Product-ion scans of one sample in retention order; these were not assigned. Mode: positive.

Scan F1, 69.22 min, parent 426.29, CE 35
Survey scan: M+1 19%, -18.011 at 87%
* 408.4758 -> 100
* 412.7899 -> 43
* 300.0765 -> 37
* 325.3427 -> 36
* 125.0066 -> 9

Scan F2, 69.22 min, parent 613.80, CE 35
* 319.2722 -> 100
* 434.2909 -> 97
* 567.1830 -> 91
* 526.3142 -> 88
* 522.8412 -> 73
* 564.7691 -> 60
* 493.4369 -> 59
* 595.3904 -> 57
* 465.3282 -> 56
* 516.4378 -> 51
* 431.0702 -> 49
* 459.1486 -> 40
* 427.8839 -> 40
* 553.6718 -> 33
* 473.7466 -> 31
* 577.4063 -> 29
* 521.4409 -> 28
* 462.5554 -> 27
* 384.1415 -> 24

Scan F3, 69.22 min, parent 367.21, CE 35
* 349.1307 -> 100
* 331.0372 -> 74
* 348.3305 -> 21
* 307.2791 -> 10
* 306.0161 -> 8
* 265.2822 -> 7
* 323.2867 -> 6
* 281.2316 -> 5
* 278.9123 -> 5
* 247.0099 -> 5
* 255.0546 -> 4

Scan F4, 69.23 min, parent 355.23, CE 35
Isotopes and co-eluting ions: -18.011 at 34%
* 337.2798 -> 100
* 264.9225 -> 7
* 338.3542 -> 6
* 311.3405 -> 6
* 346.8308 -> 4
* 319.3886 -> 4

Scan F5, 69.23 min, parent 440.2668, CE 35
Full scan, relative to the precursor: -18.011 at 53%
* 421.9097 -> 100
* 394.2368 -> 69
* 353.3380 -> 66
* 395.2080 -> 60
* 423.2618 -> 54
* 335.2932 -> 44
* 428.4701 -> 44
* 309.2127 -> 33
* 223.1466 -> 31
* 341.2838 -> 24
* 168.8271 -> 23
* 226.8281 -> 21
* 320.0070 -> 21
* 380.3127 -> 20
* 350.1002 -> 20
* 398.4422 -> 19
* 231.1319 -> 18
* 234.9845 -> 17
* 426.3821 -> 17
* 163.0815 -> 17
* 336.1881 -> 17
* 315.3541 -> 14
* 405.2708 -> 13
* 370.2754 -> 13
* 277.1927 -> 13
* 340.1100 -> 11
* 369.4485 -> 11
* 158.9202 -> 11

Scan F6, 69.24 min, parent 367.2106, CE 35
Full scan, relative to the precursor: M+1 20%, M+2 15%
* 349.0692 -> 100
* 331.1316 -> 58
* 307.1622 -> 6

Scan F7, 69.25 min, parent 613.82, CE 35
* 577.0510 -> 100
* 595.5251 -> 85
* 569.3991 -> 57
* 575.2036 -> 55
* 570.4883 -> 38
* 523.1870 -> 22
* 542.4748 -> 19
* 552.4525 -> 17
* 482.9201 -> 16
* 433.4684 -> 15
* 571.4131 -> 14
* 496.1396 -> 12
* 333.2011 -> 10
* 329.2561 -> 9
* 549.2881 -> 7

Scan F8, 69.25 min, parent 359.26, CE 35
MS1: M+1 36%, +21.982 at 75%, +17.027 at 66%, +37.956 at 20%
* 341.2526 -> 100
* 251.2051 -> 14
* 299.3509 -> 10
* 310.3084 -> 9
* 323.2550 -> 9
* 268.8928 -> 9
* 267.2463 -> 6
* 271.2440 -> 5
* 255.2744 -> 4
* 298.2036 -> 4

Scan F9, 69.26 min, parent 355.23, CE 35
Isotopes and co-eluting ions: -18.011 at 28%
* 337.3248 -> 100
* 313.9245 -> 22
* 313.1541 -> 8
* 243.2130 -> 6
* 248.1982 -> 4
* 332.0764 -> 4

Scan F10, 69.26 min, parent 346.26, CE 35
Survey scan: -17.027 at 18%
* 328.1111 -> 100
* 275.3062 -> 66
* 329.1009 -> 52
* 297.1201 -> 44
* 311.1042 -> 30
* 293.1072 -> 27
* 256.3104 -> 26
* 235.2982 -> 24
* 283.2383 -> 22
* 189.0236 -> 21
* 197.1509 -> 17
* 279.2079 -> 16
* 169.1867 -> 14
* 332.1397 -> 14
* 241.7874 -> 13
* 255.0572 -> 12
* 181.1934 -> 11
* 253.1272 -> 11
* 191.1273 -> 11
* 193.1852 -> 10
* 227.9943 -> 10
* 147.1434 -> 10
* 296.3572 -> 9
* 219.2116 -> 9
* 109.0856 -> 9
* 175.0360 -> 8
* 143.0072 -> 7
* 297.9736 -> 7

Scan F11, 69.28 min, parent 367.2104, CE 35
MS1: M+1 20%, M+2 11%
* 349.0524 -> 100
* 331.1541 -> 52
* 267.2876 -> 6
* 206.8968 -> 5
* 312.9238 -> 5

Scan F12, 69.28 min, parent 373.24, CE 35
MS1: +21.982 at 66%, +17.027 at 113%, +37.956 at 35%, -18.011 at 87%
* 355.2025 -> 100
* 282.9288 -> 39
* 281.3166 -> 29
* 211.1851 -> 16
* 337.3113 -> 12
* 200.0825 -> 12
* 279.2769 -> 8
* 265.2548 -> 8
* 299.1343 -> 7
* 303.3760 -> 7
* 133.0473 -> 7
* 301.7679 -> 6
* 345.4015 -> 6
* 175.0630 -> 6
* 173.0861 -> 6
* 229.1840 -> 6
* 364.1490 -> 5
* 138.8993 -> 5
* 310.0729 -> 5
* 324.2006 -> 5
* 291.2506 -> 4
* 283.8000 -> 4
* 332.0078 -> 4
* 129.9751 -> 4

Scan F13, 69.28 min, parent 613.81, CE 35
* 595.2165 -> 100
* 596.3983 -> 58
* 378.4202 -> 57
* 584.0153 -> 56
* 232.1661 -> 48
* 577.3846 -> 42
* 395.3823 -> 40
* 473.7724 -> 40
* 420.3674 -> 37
* 483.9341 -> 37
* 606.0190 -> 32
* 426.2300 -> 31
* 553.5430 -> 28
* 576.2155 -> 28
* 295.0491 -> 19
* 555.5338 -> 18
* 379.1736 -> 17
* 269.2992 -> 17
* 346.1103 -> 17
* 306.8702 -> 16
* 482.5075 -> 13
* 515.5549 -> 8

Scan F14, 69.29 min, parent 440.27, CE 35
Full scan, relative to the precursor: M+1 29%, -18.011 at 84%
* 422.4456 -> 100
* 163.0665 -> 37
* 212.9205 -> 17
* 388.8704 -> 14
* 421.3385 -> 11
* 178.7996 -> 8
* 405.0154 -> 7
* 398.2678 -> 7
* 252.0932 -> 6
* 167.0283 -> 6

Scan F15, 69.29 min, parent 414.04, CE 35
* 395.3767 -> 100
* 396.2713 -> 60
* 324.0937 -> 53
* 326.3379 -> 24
* 291.1889 -> 21
* 332.3524 -> 20
* 294.0389 -> 19
* 325.0959 -> 15
* 298.1662 -> 15
* 368.3727 -> 15
* 197.9373 -> 13
* 371.9326 -> 13
* 372.9845 -> 12
* 268.2051 -> 12
* 213.1873 -> 11
* 312.9756 -> 11
* 308.1086 -> 11
* 255.0844 -> 10
* 369.6616 -> 9
* 301.0919 -> 9
* 223.0262 -> 8
* 271.0474 -> 8
* 303.8802 -> 8
* 365.3905 -> 7
* 228.1854 -> 7
* 153.0390 -> 7
* 219.2184 -> 6
* 337.0944 -> 6

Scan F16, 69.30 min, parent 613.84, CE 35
* 596.2832 -> 100
* 426.3602 -> 96
* 431.1973 -> 37
* 382.2741 -> 30
* 540.5482 -> 25
* 429.8067 -> 22
* 187.0492 -> 21
* 442.2761 -> 16
* 323.3441 -> 13

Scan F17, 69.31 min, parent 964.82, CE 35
* 421.7589 -> 100

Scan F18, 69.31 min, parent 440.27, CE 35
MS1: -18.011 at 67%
* 350.2664 -> 100
* 259.0372 -> 86
* 422.7759 -> 82
* 417.3139 -> 49
* 372.7608 -> 41
* 393.9775 -> 29
* 404.4461 -> 25
* 421.7856 -> 21
* 210.9453 -> 18
* 217.0137 -> 16

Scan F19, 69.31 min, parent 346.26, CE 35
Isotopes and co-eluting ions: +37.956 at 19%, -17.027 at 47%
* 328.8154 -> 100
* 252.8447 -> 64
* 207.1212 -> 40
* 265.0065 -> 40
* 297.2801 -> 38
* 250.9672 -> 31
* 311.2752 -> 29
* 227.0869 -> 27
* 293.2890 -> 26
* 239.1091 -> 20
* 183.2349 -> 17
* 283.3089 -> 14
* 179.1764 -> 12
* 183.9575 -> 11
* 153.9502 -> 11
* 177.9234 -> 9
* 257.1334 -> 8
* 195.0035 -> 6

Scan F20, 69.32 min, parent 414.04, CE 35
* 395.3369 -> 100
* 324.0947 -> 31
* 325.3134 -> 20
* 255.2918 -> 17
* 327.3340 -> 15
* 353.3474 -> 14
* 312.1409 -> 13
* 265.0597 -> 10
* 257.0218 -> 9
* 283.1390 -> 8
* 329.3843 -> 7
* 299.1249 -> 7
* 365.9073 -> 6
* 301.3419 -> 6
* 241.1790 -> 6
* 309.7162 -> 5
* 326.1259 -> 5
* 260.1542 -> 5
* 338.9503 -> 4
* 220.9833 -> 4
* 267.1310 -> 4
* 228.1854 -> 4
* 227.0148 -> 4

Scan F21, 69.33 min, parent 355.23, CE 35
* 337.3303 -> 100
* 313.8329 -> 17
* 189.1571 -> 6
* 338.3117 -> 5

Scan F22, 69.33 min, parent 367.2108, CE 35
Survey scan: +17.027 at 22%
* 351.2179 -> 100
* 281.1748 -> 42
* 323.2282 -> 22
* 309.3501 -> 19
* 295.2957 -> 18
* 327.2100 -> 17
* 239.1063 -> 15
* 193.1188 -> 13
* 221.0029 -> 13
* 336.9760 -> 12
* 267.1279 -> 11
* 333.1710 -> 11
* 279.0442 -> 9
* 261.0074 -> 9
* 250.7322 -> 8
* 253.0783 -> 8
* 335.1631 -> 8
* 313.3046 -> 7
* 341.3347 -> 6
* 142.0405 -> 6
* 269.2467 -> 6
* 211.1184 -> 6
* 124.9572 -> 6
* 207.1649 -> 5
* 223.1998 -> 5
* 224.9777 -> 5
* 224.1812 -> 4
* 331.0518 -> 4

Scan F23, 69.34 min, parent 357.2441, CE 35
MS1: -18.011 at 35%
* 341.2289 -> 100
* 323.2118 -> 8
* 251.0567 -> 7
* 247.1880 -> 4

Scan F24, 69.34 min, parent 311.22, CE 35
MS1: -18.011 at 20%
* 293.2054 -> 100
* 265.1451 -> 10
* 227.1643 -> 9
* 209.2521 -> 7
* 248.0698 -> 6
* 269.1166 -> 6
* 284.1326 -> 6
* 275.1337 -> 4
* 237.0930 -> 4

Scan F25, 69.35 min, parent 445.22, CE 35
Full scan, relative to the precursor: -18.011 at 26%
* 399.0684 -> 100
* 411.4592 -> 58
* 427.4931 -> 33
* 215.1438 -> 32
* 376.1929 -> 29
* 301.0305 -> 29
* 329.3888 -> 27
* 157.0647 -> 27
* 317.3173 -> 26
* 369.1734 -> 26
* 297.1470 -> 24
* 428.3333 -> 24
* 191.2111 -> 23
* 322.0043 -> 19
* 283.0825 -> 19
* 275.0667 -> 19
* 288.2346 -> 16
* 402.6833 -> 16
* 259.0987 -> 16
* 389.4659 -> 16
* 401.4064 -> 14
* 173.1354 -> 14
* 212.8227 -> 14
* 338.9445 -> 13
* 426.5192 -> 13
* 395.9603 -> 13
* 309.0060 -> 12
* 249.0561 -> 11

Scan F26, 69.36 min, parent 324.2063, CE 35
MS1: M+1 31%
* 268.1870 -> 100
* 212.0868 -> 6

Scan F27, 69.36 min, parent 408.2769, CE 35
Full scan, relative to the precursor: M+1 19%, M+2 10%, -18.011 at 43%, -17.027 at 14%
* 362.2369 -> 100
* 390.3020 -> 80
* 391.2697 -> 65
* 373.0126 -> 64
* 309.0251 -> 54
* 291.0493 -> 53
* 154.1087 -> 23
* 399.9831 -> 20
* 174.0431 -> 14
* 367.4015 -> 12
* 285.2693 -> 12
* 363.3768 -> 11
* 280.2630 -> 11
* 156.8685 -> 11
* 199.2255 -> 9
* 185.8909 -> 8
* 182.9904 -> 8
* 348.2003 -> 7
* 263.1041 -> 6
* 350.2380 -> 6
* 211.0522 -> 6
* 247.2162 -> 6
* 388.7311 -> 5
* 289.2330 -> 4
* 323.3141 -> 4
* 349.1559 -> 4
* 354.3709 -> 4

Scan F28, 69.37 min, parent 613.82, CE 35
* 357.1608 -> 100
* 492.1036 -> 73
* 231.0240 -> 33
* 388.6910 -> 22
* 339.0192 -> 19
* 583.0659 -> 18

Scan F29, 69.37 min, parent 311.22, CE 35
* 293.2860 -> 100
* 275.2303 -> 17
* 185.1011 -> 6
* 253.1100 -> 5
* 267.1299 -> 4

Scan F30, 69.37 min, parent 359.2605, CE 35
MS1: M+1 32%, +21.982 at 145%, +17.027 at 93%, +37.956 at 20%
* 341.3172 -> 100
* 323.2079 -> 16
* 265.3309 -> 12
* 315.0948 -> 8
* 313.1239 -> 6
* 285.3162 -> 5
* 296.2443 -> 4
* 270.7764 -> 4

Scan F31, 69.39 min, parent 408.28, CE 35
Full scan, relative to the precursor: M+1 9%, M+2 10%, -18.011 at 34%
* 362.3659 -> 100
* 291.1458 -> 98
* 390.2422 -> 80
* 358.7012 -> 44
* 318.1426 -> 41
* 247.2065 -> 38
* 391.2142 -> 26
* 264.0411 -> 25
* 373.1898 -> 21
* 309.2581 -> 20
* 253.9650 -> 20
* 323.2212 -> 19
* 292.2679 -> 18
* 114.0455 -> 16
* 186.8788 -> 15
* 212.9599 -> 13
* 135.1392 -> 13
* 205.2255 -> 12
* 341.1453 -> 12
* 380.1669 -> 12
* 146.9303 -> 11
* 387.8961 -> 10
* 285.1948 -> 10
* 367.1502 -> 9
* 372.3114 -> 9
* 210.9371 -> 7
* 263.3053 -> 6
* 240.2662 -> 5

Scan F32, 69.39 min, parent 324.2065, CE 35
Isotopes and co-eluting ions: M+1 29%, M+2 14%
* 268.1217 -> 100

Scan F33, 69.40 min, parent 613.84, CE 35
* 554.2650 -> 100
* 510.4268 -> 94
* 595.4271 -> 77
* 442.1960 -> 59
* 578.6062 -> 56
* 539.4460 -> 52
* 191.2236 -> 39
* 500.2095 -> 36
* 520.4485 -> 24
* 557.4521 -> 21
* 367.3559 -> 20

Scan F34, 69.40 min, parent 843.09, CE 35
* 822.3393 -> 100
* 825.3277 -> 87
* 713.3280 -> 52
* 799.3302 -> 46
* 377.2390 -> 38
* 790.5722 -> 36
* 293.0294 -> 34
* 778.8992 -> 33
* 737.7956 -> 31
* 824.2610 -> 22
* 717.2440 -> 21
* 782.7001 -> 16
* 807.3277 -> 14

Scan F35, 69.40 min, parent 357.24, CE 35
* 339.2721 -> 100
* 348.3720 -> 8

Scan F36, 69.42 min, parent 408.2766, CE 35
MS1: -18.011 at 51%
* 350.8745 -> 100
* 398.8793 -> 82
* 263.2130 -> 64
* 291.1570 -> 62
* 362.3678 -> 42
* 292.0274 -> 30
* 367.1859 -> 22
* 387.3416 -> 17
* 338.7670 -> 14
* 281.1777 -> 13

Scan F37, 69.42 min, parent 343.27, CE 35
* 325.3570 -> 100
* 307.1196 -> 5

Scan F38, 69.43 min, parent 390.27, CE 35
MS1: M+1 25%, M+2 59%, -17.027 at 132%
* 341.2642 -> 100
* 355.1357 -> 45
* 373.1935 -> 29
* 358.9754 -> 10
* 334.2665 -> 9
* 156.9331 -> 6
* 119.8748 -> 6
* 291.3423 -> 6
* 292.2635 -> 5
* 297.3096 -> 4

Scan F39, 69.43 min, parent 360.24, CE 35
* 342.1716 -> 100
* 325.0017 -> 86
* 342.9822 -> 47
* 237.2300 -> 31
* 289.1275 -> 28
* 324.1357 -> 26
* 179.0964 -> 20
* 311.2477 -> 17
* 270.1183 -> 16
* 207.1348 -> 16
* 275.3279 -> 16
* 314.3536 -> 16
* 189.2401 -> 13
* 223.1202 -> 12
* 205.1789 -> 12
* 146.9279 -> 11
* 165.1533 -> 10
* 120.9797 -> 9
* 252.9086 -> 6
* 105.0748 -> 4

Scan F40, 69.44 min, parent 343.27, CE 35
* 325.2670 -> 100

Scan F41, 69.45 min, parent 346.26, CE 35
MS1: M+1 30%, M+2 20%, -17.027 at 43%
* 328.9371 -> 100
* 256.2502 -> 93
* 189.0022 -> 57
* 331.9718 -> 49
* 233.0319 -> 46
* 155.1958 -> 38
* 140.9999 -> 35
* 167.1293 -> 35
* 197.0117 -> 29
* 274.8417 -> 25
* 169.1229 -> 23
* 243.0468 -> 22
* 336.8970 -> 21
* 293.1209 -> 21
* 300.3115 -> 20
* 253.3020 -> 20
* 228.7533 -> 20
* 161.0140 -> 17
* 240.9547 -> 14
* 255.1583 -> 12
* 314.9688 -> 12

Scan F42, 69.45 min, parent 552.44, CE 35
* 508.4561 -> 100
* 534.2405 -> 97
* 406.7132 -> 87
* 402.2017 -> 60
* 530.2928 -> 46
* 228.0047 -> 40
* 455.8140 -> 40
* 175.1500 -> 38
* 386.9001 -> 37
* 451.2597 -> 27
* 460.2664 -> 10

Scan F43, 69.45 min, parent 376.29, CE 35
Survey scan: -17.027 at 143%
* 341.2805 -> 100
* 325.2806 -> 83
* 270.9908 -> 74
* 357.9789 -> 29
* 330.1096 -> 23
* 331.4061 -> 17
* 327.0965 -> 17

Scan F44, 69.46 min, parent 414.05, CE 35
* 395.2621 -> 100
* 323.9816 -> 63
* 396.2582 -> 48
* 255.1318 -> 18
* 291.1834 -> 17
* 311.1193 -> 16
* 313.0505 -> 15
* 377.2841 -> 13
* 327.1181 -> 13
* 325.3711 -> 13
* 285.0478 -> 12
* 339.3575 -> 12
* 353.2616 -> 12
* 299.1278 -> 12
* 269.0041 -> 11
* 340.6863 -> 8
* 283.1193 -> 8
* 271.1242 -> 7
* 297.2096 -> 7
* 243.2430 -> 6
* 294.0132 -> 6
* 341.3691 -> 6
* 367.2463 -> 6
* 355.2682 -> 6
* 241.2328 -> 5
* 282.1360 -> 5
* 215.0482 -> 5
* 264.2004 -> 4

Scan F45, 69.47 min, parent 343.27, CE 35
* 325.3155 -> 100

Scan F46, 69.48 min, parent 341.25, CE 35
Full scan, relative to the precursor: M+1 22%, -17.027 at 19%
* 323.3221 -> 100
* 294.2568 -> 10
* 296.3636 -> 8
* 173.0828 -> 8
* 318.1109 -> 8
* 151.0078 -> 8
* 215.1691 -> 7
* 284.7628 -> 6
* 161.0717 -> 5
* 295.2852 -> 4

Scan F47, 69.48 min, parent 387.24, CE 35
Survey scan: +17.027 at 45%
* 369.0857 -> 100
* 328.0793 -> 36
* 327.1961 -> 34
* 351.2180 -> 32
* 261.2808 -> 27
* 309.2487 -> 20
* 183.0683 -> 19
* 370.2702 -> 15
* 377.9757 -> 14
* 307.0358 -> 12
* 314.8468 -> 9
* 280.8918 -> 7
* 358.0732 -> 7
* 179.0967 -> 7
* 213.0236 -> 7
* 253.2311 -> 6
* 134.9697 -> 6
* 299.2710 -> 6
* 313.0125 -> 5
* 257.2952 -> 4
* 366.8944 -> 4

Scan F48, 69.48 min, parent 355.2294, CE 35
* 339.2281 -> 100
* 329.3781 -> 9
* 321.2767 -> 8
* 263.3202 -> 6
* 196.9027 -> 4
* 340.1171 -> 4
* 297.2996 -> 4

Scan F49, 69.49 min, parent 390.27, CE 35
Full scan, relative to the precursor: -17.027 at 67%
* 341.3511 -> 100
* 355.1883 -> 68
* 359.2828 -> 41
* 372.3046 -> 39
* 299.8277 -> 34
* 373.1629 -> 28
* 265.2357 -> 15
* 363.2079 -> 9
* 234.2976 -> 9
* 242.8345 -> 8
* 287.1771 -> 7
* 130.9648 -> 7
* 344.1249 -> 7
* 297.0082 -> 7
* 300.7217 -> 6
* 164.9066 -> 6
* 340.1697 -> 6
* 292.1641 -> 5
* 221.1414 -> 4
* 193.1015 -> 4

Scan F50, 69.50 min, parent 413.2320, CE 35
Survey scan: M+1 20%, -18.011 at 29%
* 395.2769 -> 100
* 325.2076 -> 41
* 299.3196 -> 19
* 319.3170 -> 13
* 377.2411 -> 12
* 339.7011 -> 11
* 353.1157 -> 11
* 281.7155 -> 11
* 313.3413 -> 10
* 291.1560 -> 9
* 297.2057 -> 9
* 229.0874 -> 9
* 283.0613 -> 8
* 124.9550 -> 8
* 394.0169 -> 8
* 227.1267 -> 7
* 384.2204 -> 7
* 235.1979 -> 6
* 327.3060 -> 6
* 301.2865 -> 6
* 341.3903 -> 6
* 396.0720 -> 5
* 382.2835 -> 5
* 303.1238 -> 4
* 269.1465 -> 4

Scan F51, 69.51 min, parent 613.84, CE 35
* 578.0691 -> 100
* 597.0873 -> 65
* 562.0462 -> 54
* 596.2352 -> 50
* 294.2153 -> 47
* 478.1645 -> 44
* 523.4603 -> 44
* 496.5914 -> 43
* 535.5541 -> 27
* 396.9825 -> 22
* 327.3121 -> 21
* 492.7679 -> 21
* 398.0598 -> 21
* 544.1618 -> 20
* 451.4579 -> 17
* 437.5247 -> 17
* 281.0784 -> 11

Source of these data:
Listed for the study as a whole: food metagenome, blank sample
Instrument: LTQ-FT (Thermo Fisher Scientific)
This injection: organism: food metagenome; food: Honey
Title: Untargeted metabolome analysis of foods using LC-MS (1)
